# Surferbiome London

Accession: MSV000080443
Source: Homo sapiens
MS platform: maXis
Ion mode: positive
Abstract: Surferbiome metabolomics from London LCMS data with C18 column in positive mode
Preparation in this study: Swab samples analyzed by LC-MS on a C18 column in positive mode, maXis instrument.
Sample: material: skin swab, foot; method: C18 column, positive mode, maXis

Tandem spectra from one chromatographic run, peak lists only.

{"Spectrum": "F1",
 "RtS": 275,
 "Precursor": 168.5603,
 "ions": [[158.038,100],[147.048,82],[151.081,76],[152.078,71],[134.102,68],[145.004,62],[166.959,57],[107.087,54],[163.030,51],[165.882,43]]}

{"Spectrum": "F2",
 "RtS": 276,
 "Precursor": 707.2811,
 "ions": [[365.138,100],[159.004,27],[235.130,25],[555.651,25],[251.115,23],[389.037,22],[408.070,22],[131.081,22],[365.226,21],[363.105,19],[367.196,19],[580.031,19],[672.141,19],[289.023,19],[265.012,18],[149.099,18],[293.143,17],[500.710,17],[284.988,17],[680.319,17],[367.128,17],[366.126,16],[366.164,16],[409.051,16],[445.031,16],[160.990,16],[309.072,16],[327.022,16]]}

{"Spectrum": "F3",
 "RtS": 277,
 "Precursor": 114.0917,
 "ions": [[114.093,100],[104.009,20],[97.064,16],[111.996,15]]}

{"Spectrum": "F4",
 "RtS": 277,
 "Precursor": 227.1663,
 "ions": [[149.060,100],[211.091,59],[105.035,50],[150.064,37],[195.052,33],[185.922,32],[211.112,31],[99.046,30],[148.953,29],[153.099,29],[169.049,27],[114.051,26],[210.185,24],[212.100,23],[209.177,23],[209.148,22],[149.094,19],[197.039,19],[221.007,19],[153.131,18],[109.096,17],[182.149,17],[200.985,16],[210.130,15],[133.098,10],[128.078,8],[151.108,7]]}

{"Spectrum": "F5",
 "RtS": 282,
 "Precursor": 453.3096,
 "ions": [[117.094,100],[281.059,64],[87.051,62],[175.133,57],[299.123,57],[346.719,56],[410.028,56],[348.101,53],[297.204,49],[269.134,44],[340.227,44],[337.103,43],[437.012,43],[438.035,41],[203.128,39],[204.134,38],[233.080,38],[347.185,38],[352.704,38],[177.045,33],[371.131,33],[312.032,32],[332.945,32],[207.052,30],[284.928,30],[391.945,30],[451.264,30],[314.798,29]]}

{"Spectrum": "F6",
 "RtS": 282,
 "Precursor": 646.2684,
 "ions": [[337.108,100],[149.061,65],[315.124,40],[294.067,33],[316.126,32],[365.136,29],[407.055,27],[237.149,27],[252.064,24],[325.055,24],[197.081,23],[571.964,22],[370.086,22],[526.322,22],[338.108,21],[406.205,21],[310.969,21],[367.143,20],[237.094,20],[610.305,19],[335.190,19],[523.980,19],[101.056,19],[317.123,19],[235.023,18],[337.019,18],[332.147,18],[337.235,18]]}

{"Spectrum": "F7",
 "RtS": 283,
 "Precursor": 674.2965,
 "ions": [[337.104,100],[163.078,95],[365.138,89],[333.162,73],[504.154,68],[193.080,65],[322.169,59],[149.060,53],[362.715,53],[515.050,51],[637.437,51],[345.151,50],[479.077,50],[461.037,49],[408.998,48],[342.063,47],[332.176,46],[343.147,46],[603.077,46],[373.086,45],[205.194,45],[281.149,45],[435.069,43],[642.189,43],[520.732,42],[615.250,40],[233.065,39],[371.084,39]]}

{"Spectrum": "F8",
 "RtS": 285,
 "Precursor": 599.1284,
 "ions": [[408.069,100],[409.041,79],[410.064,62],[450.112,60],[558.058,58],[165.041,56],[206.189,54],[217.027,54],[389.043,51],[337.107,50],[242.958,49],[330.042,49],[160.998,48],[202.136,48],[514.157,47],[393.272,46],[283.119,46],[413.198,46],[435.103,46],[482.089,45],[307.006,44],[365.127,44],[562.382,44],[391.217,43],[539.409,43],[217.971,42],[221.137,42],[597.103,42]]}

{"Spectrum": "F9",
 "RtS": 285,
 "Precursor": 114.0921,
 "ions": [[114.093,100],[112.028,17],[87.878,11]]}

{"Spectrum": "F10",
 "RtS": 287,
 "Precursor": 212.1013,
 "ions": [[149.062,100],[105.035,35],[106.039,13],[182.856,8],[83.975,6],[147.111,6],[150.066,6],[151.062,5],[113.064,5],[209.065,5],[125.983,5],[84.958,5],[81.056,4],[135.124,4],[151.117,4],[193.129,4],[123.044,3]]}

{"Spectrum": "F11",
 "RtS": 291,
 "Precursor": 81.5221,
 "ions": [[79.021,100]]}

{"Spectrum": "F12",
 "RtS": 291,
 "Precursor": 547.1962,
 "ions": [[337.106,100],[233.081,30],[338.110,23],[339.112,7],[285.980,3],[450.079,3],[488.061,3],[513.162,3]]}

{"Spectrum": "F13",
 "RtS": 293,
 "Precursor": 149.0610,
 "ions": [[149.061,100],[105.038,12],[133.048,6],[106.038,5],[82.940,5],[122.032,5],[130.025,4],[88.049,4],[105.095,3],[140.124,1]]}

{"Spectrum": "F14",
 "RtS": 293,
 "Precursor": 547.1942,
 "ions": [[337.105,100],[338.106,31],[233.080,14],[339.118,5],[337.161,4],[234.084,3]]}

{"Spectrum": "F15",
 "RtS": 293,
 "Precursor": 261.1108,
 "ions": [[261.112,100],[167.109,26],[188.086,17],[156.978,16],[243.071,15],[217.035,14],[153.084,14],[207.135,13],[172.120,13],[202.136,11],[228.126,11],[197.014,11],[205.075,9],[237.054,8],[227.062,6],[123.955,1]]}

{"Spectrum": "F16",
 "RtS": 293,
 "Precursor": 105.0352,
 "ions": [[105.037,100],[93.761,29],[79.313,26],[95.272,10]]}

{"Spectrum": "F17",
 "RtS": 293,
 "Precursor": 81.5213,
 "ions": [[79.017,100],[79.030,59]]}

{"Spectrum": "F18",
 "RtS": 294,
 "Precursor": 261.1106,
 "ions": [[261.111,100],[179.117,32],[132.100,26],[137.128,24],[228.165,24],[243.212,22],[220.236,22],[222.093,22],[152.082,20],[184.826,20],[171.040,18],[251.081,17],[209.151,17],[159.097,15],[94.058,2],[157.102,2]]}

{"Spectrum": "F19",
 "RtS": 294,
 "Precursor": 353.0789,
 "ions": [[282.106,100],[333.207,88],[167.111,80],[291.193,74],[179.016,64],[351.154,58],[160.991,57],[239.011,57],[266.103,57],[351.208,56],[262.088,55],[185.185,52],[267.061,52],[322.209,49],[152.102,46],[164.995,45],[275.260,42],[304.087,42],[330.049,40],[350.754,37],[267.171,35],[351.350,8]]}

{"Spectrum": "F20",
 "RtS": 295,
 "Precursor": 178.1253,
 "ions": [[178.124,100],[156.067,41],[147.041,37],[119.050,35],[133.112,35],[133.071,30]]}

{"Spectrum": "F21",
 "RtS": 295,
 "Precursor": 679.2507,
 "ions": [[365.136,100],[337.104,77],[366.138,21],[338.109,20],[367.148,12],[646.999,5],[339.114,4],[488.241,4],[340.906,4],[138.882,4],[343.167,4],[601.239,4],[440.089,4],[316.313,4],[510.234,4],[486.235,4],[302.184,3],[580.357,3],[252.914,3],[318.129,3],[436.045,3],[540.725,3],[593.054,3],[168.848,3],[293.178,3],[555.323,3],[179.072,3],[201.126,3]]}

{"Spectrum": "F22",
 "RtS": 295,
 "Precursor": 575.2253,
 "ions": [[365.137,100],[337.105,90],[261.114,30],[366.144,27],[365.200,16],[337.151,15],[233.075,12],[338.113,12],[245.082,9],[243.066,9],[407.061,8],[539.161,8],[534.742,8],[367.152,7],[149.063,7],[531.011,7],[443.188,7],[262.134,7],[235.084,6],[270.990,6],[430.892,6],[525.980,6],[339.165,6],[430.966,6],[339.108,6],[374.058,6],[449.012,6],[437.021,6]]}

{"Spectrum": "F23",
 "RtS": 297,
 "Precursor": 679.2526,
 "ions": [[365.139,100],[337.104,49],[366.140,20],[338.107,9],[339.106,4],[367.138,4],[439.010,3]]}

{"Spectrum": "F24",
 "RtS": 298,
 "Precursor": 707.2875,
 "ions": [[365.140,100],[409.059,93],[337.097,85],[366.137,80],[391.100,67],[688.620,63],[536.965,62],[363.155,59],[382.009,58],[167.034,56],[496.693,56],[511.569,56],[412.100,55],[212.060,53],[545.219,52],[605.600,51],[367.033,49],[497.074,47],[450.872,46],[467.149,46],[517.164,46],[480.105,45],[703.183,44],[338.104,42],[691.038,42],[705.150,41],[539.308,38],[267.058,37]]}

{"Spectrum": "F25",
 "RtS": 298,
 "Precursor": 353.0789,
 "ions": [[353.080,100],[101.060,60],[282.067,58],[313.206,54],[118.088,51],[137.967,45],[243.107,44],[215.060,41],[332.245,41],[179.120,40],[285.069,40],[133.007,39],[161.074,38],[351.213,37],[314.213,36],[173.158,35],[317.035,34],[334.303,34],[351.152,34],[351.122,33],[337.144,29],[239.125,29],[206.881,23],[295.914,17],[331.101,16],[351.250,11]]}

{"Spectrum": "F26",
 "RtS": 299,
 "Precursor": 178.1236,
 "ions": [[178.124,100],[139.044,42],[105.037,41],[161.122,40],[141.088,35],[92.054,13]]}

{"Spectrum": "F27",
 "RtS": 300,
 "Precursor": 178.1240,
 "ions": [[178.123,100],[119.051,28],[135.969,24],[145.064,24],[91.061,24]]}

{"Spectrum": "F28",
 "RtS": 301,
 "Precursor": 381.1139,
 "ions": [[207.070,100],[239.097,87],[229.046,83],[149.061,79],[223.131,76],[267.029,75],[313.217,69],[258.954,68],[107.957,67],[106.086,61],[313.111,61],[358.074,61],[364.281,61],[287.046,56],[195.069,55],[320.196,55],[329.190,55],[265.180,52],[359.106,48],[339.217,46],[283.233,42],[294.910,42],[339.246,42],[233.077,40],[197.129,39],[271.059,38],[181.086,29],[322.177,27]]}

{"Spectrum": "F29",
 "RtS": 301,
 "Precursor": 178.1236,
 "ions": [[178.124,100],[158.969,44],[147.046,35],[119.049,34],[132.098,33]]}

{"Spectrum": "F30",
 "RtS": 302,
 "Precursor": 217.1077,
 "ions": [[105.034,100],[217.111,87],[142.093,38],[183.103,32],[204.055,30],[197.009,28],[181.131,26],[183.133,26],[106.045,26],[201.115,25],[160.993,25],[163.020,24],[195.050,24],[194.944,24],[207.070,23],[135.120,22],[136.178,20],[215.026,18],[197.079,18],[179.005,15],[177.959,14],[190.098,10],[190.079,9],[191.003,8],[179.149,7]]}

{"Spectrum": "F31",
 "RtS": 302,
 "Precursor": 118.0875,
 "ions": [[118.087,100],[118.109,28],[118.125,20],[117.051,16],[117.114,16]]}

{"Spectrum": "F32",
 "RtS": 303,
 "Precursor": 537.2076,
 "ions": [[337.110,100],[534.335,35],[225.113,33],[488.338,31],[187.087,29],[257.073,28],[129.054,27],[473.322,27],[327.016,26],[400.095,26],[283.019,24],[413.077,24],[253.025,24],[325.146,24],[339.217,24],[410.073,23],[501.570,23],[117.092,21],[240.964,21],[329.165,21],[515.222,21],[338.108,20],[381.102,20],[462.927,20],[339.105,20],[386.119,20],[490.277,20],[511.035,20]]}

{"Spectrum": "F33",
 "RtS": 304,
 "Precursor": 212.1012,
 "ions": [[149.062,100],[105.035,36],[150.062,29],[106.039,18],[109.102,8],[193.133,8],[95.088,7],[180.074,7],[195.122,6],[119.082,6],[151.136,6],[109.066,6],[195.063,6],[125.986,6],[131.932,5],[148.123,5],[135.118,5],[91.073,5],[197.020,5],[157.981,4]]}

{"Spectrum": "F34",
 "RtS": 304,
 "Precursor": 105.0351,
 "ions": [[105.033,100],[94.523,58],[92.528,40],[80.866,5]]}

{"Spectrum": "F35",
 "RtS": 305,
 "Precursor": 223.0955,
 "ions": [[223.092,100],[198.132,52],[95.046,50],[207.138,45],[118.040,41],[180.138,41],[141.918,38],[195.127,38],[195.072,29],[145.105,29],[207.050,28],[101.954,26],[149.027,24]]}

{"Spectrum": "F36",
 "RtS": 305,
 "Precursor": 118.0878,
 "ions": [[118.087,100],[82.629,25],[96.515,23],[116.540,17],[99.951,14],[85.131,13]]}

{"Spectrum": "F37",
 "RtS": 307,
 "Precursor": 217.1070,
 "ions": [[217.107,100],[105.034,88],[179.006,66],[195.054,65],[205.058,56],[141.088,48],[183.107,46],[199.177,46],[215.024,43],[197.020,43],[105.049,41],[160.988,41],[183.133,40],[198.048,40],[174.923,37],[106.039,35],[161.996,35],[189.102,26],[198.012,15],[196.764,14],[207.050,14]]}

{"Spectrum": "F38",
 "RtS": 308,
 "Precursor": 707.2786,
 "ions": [[365.137,100],[602.543,37],[316.805,36],[546.074,35],[367.137,32],[115.087,31],[410.085,31],[656.119,28],[249.046,28],[337.110,27],[92.056,27],[660.439,26],[221.022,26],[195.033,25],[297.853,25],[391.266,25],[477.227,25],[285.066,24],[409.077,24],[585.143,24],[266.958,24],[365.205,24],[252.984,23],[341.212,23],[507.317,23],[644.011,23],[649.157,23],[401.149,22]]}

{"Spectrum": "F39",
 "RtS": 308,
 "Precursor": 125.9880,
 "ions": [[120.981,100],[84.959,96]]}

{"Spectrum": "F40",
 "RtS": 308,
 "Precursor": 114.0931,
 "ions": [[114.093,100],[90.968,17],[85.065,13],[90.947,11],[80.076,7]]}

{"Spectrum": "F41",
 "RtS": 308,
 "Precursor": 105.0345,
 "ions": [[105.033,100],[77.039,24]]}

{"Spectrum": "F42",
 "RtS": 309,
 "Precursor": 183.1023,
 "ions": [[155.104,100],[183.103,93],[123.074,64],[96.105,59],[159.971,59],[166.095,58],[97.072,57],[137.099,57],[159.069,55],[93.071,50],[125.064,49],[161.099,48],[133.026,46],[143.964,46],[110.036,45],[165.089,44],[109.066,42],[144.000,42],[125.988,41],[85.068,39],[141.963,37],[161.968,31],[86.094,21]]}

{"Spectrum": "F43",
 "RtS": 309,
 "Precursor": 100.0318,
 "ions": [[88.025,100],[97.023,59]]}

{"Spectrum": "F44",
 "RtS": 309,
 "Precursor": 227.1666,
 "ions": [[149.063,100],[105.035,58],[211.097,45],[169.083,38],[181.046,35],[122.094,33],[106.042,30],[128.108,28],[151.040,26],[109.098,24],[209.129,24],[127.110,23],[123.080,20],[148.898,20],[139.112,19],[144.003,19],[209.153,18],[181.946,17],[169.049,15],[99.078,13],[216.907,9],[123.917,7],[166.139,7],[220.992,6]]}

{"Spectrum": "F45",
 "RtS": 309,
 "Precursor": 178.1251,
 "ions": [[178.123,100],[162.045,34],[176.060,31],[119.048,30],[149.058,29],[163.022,22],[167.057,22],[107.050,21],[132.954,21],[159.012,17],[121.031,7]]}

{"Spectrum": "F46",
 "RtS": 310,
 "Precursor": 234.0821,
 "ions": [[234.086,100],[163.085,38],[151.076,35],[215.008,34],[192.098,33],[179.101,29],[123.057,25],[218.014,24],[105.033,17],[232.258,16],[188.094,16],[217.035,15],[174.037,12]]}

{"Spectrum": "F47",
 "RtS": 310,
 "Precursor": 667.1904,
 "ions": [[353.081,100],[337.112,56],[354.080,49],[393.126,25],[652.217,25],[332.157,24],[442.054,23],[93.071,23],[466.100,23],[105.967,23],[532.927,23],[665.165,22],[338.115,21],[302.180,21],[277.971,20],[358.265,20],[323.148,20],[243.041,19],[430.021,19],[433.996,19],[189.049,18],[341.111,18],[352.845,18],[351.212,18],[410.144,17],[444.180,17],[479.068,16],[355.119,16]]}

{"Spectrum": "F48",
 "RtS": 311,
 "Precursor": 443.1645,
 "ions": [[233.082,100],[234.088,47],[149.060,40],[127.099,38],[339.102,37],[132.105,34],[156.137,31],[160.993,29],[347.222,29],[177.108,28],[441.144,28],[379.127,27],[197.017,27],[399.116,27],[425.318,26],[340.341,26],[342.655,26],[231.060,25],[187.968,25],[315.253,24],[407.134,24],[130.158,24],[443.163,24],[356.233,23],[419.101,23],[309.040,23],[326.056,22],[368.126,22]]}

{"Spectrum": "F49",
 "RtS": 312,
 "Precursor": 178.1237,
 "ions": [[178.124,100],[163.121,38],[133.052,28],[120.055,26],[117.958,24],[149.026,22],[159.011,21],[160.079,21],[119.049,18],[134.974,15],[161.064,14]]}

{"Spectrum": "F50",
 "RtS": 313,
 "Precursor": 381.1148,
 "ions": [[334.096,100],[117.922,92],[300.176,92],[329.043,86],[336.954,86],[279.120,81],[197.115,80],[321.200,80],[363.309,80],[319.016,78],[367.376,76],[261.114,74],[343.127,74],[358.119,74],[364.319,74],[375.009,72],[235.118,70],[321.107,70],[342.240,66],[262.104,64],[246.213,62],[288.165,62],[173.171,61],[303.197,61],[338.130,58],[340.994,58],[345.222,54],[329.201,51]]}

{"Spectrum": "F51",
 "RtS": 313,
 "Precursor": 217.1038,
 "ions": [[212.885,100],[195.047,99],[166.095,88],[181.123,87],[199.138,84],[217.107,84],[105.034,83],[156.115,82],[159.107,80],[95.087,75],[179.003,74],[183.098,68],[202.083,68],[174.949,67],[197.014,63],[125.062,61],[139.163,59],[199.076,59],[165.092,55],[215.021,55],[181.008,49],[215.168,49],[160.997,47],[171.118,43],[198.073,42],[199.045,30],[195.152,28],[204.057,28]]}
